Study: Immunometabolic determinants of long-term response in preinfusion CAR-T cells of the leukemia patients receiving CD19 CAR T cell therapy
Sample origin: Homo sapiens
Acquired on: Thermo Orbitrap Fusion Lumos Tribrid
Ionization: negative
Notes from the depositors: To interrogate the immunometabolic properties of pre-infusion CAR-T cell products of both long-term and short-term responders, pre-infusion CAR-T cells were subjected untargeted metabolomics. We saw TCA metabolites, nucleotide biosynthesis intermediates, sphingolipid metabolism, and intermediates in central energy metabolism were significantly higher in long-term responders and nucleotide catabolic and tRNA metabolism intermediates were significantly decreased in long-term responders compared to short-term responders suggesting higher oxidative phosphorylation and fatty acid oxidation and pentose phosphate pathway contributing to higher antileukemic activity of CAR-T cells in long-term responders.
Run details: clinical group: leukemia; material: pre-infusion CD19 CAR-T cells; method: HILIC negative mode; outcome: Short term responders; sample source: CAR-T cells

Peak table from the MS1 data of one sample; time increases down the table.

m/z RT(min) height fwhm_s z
214.1444 1.84 5.8e4 14 -
202.0433 1.85 9.8e4 5 -
131.0350 1.85 5.5e4 10 -
80.9743 1.85 4.3e4 36 -
213.8790 1.85 3.0e4 28 -
241.9960 1.85 3.0e4 8 -
136.9484 1.86 1.9e5 18 -
135.9497 1.86 7.8e4 16 -
235.8702 1.86 5.5e4 35 -
202.0612 1.87 2.6e5 13 -
217.1079 1.87 1.8e5 24 1
202.4721 1.87 9.0e4 16 -
265.1478 1.87 5.0e4 95 -
202.0994 1.88 1.7e5 8 -
89.8136 1.88 5.2e4 41 -
264.9501 1.88 2.9e4 38 -
116.9243 1.89 2.9e4 9 -
238.9126 1.89 7.1e4 55 -
201.6806 1.89 4.0e4 3 -
112.9991 1.91 3.1e5 17 -
113.9942 1.91 6.8e4 3 -
134.8656 1.91 4.4e4 8 -
186.0774 1.91 4.2e4 181 -
305.9867 1.91 3.9e4 52 -
171.9579 1.91 3.7e4 27 -
158.9454 1.95 5.6e4 20 -
89.0244 1.96 3.3e5 28 -
112.9810 1.96 6.0e4 16 -
112.9991 1.97 2.9e5 5 -
202.0508 1.97 1.4e5 3 -
265.9467 1.97 7.2e4 73 -
202.0256 1.97 4.8e4 4 -
135.9390 1.97 4.4e4 20 -
84.0284 1.97 4.4e4 25 -
316.8902 1.97 3.9e4 62 -
138.9377 1.97 3.0e4 45 -
163.0254 1.97 2.9e4 4 -
116.9342 1.97 3.1e5 5 -
287.9755 1.97 8.7e4 184 -
136.9421 1.97 8.5e4 51 -
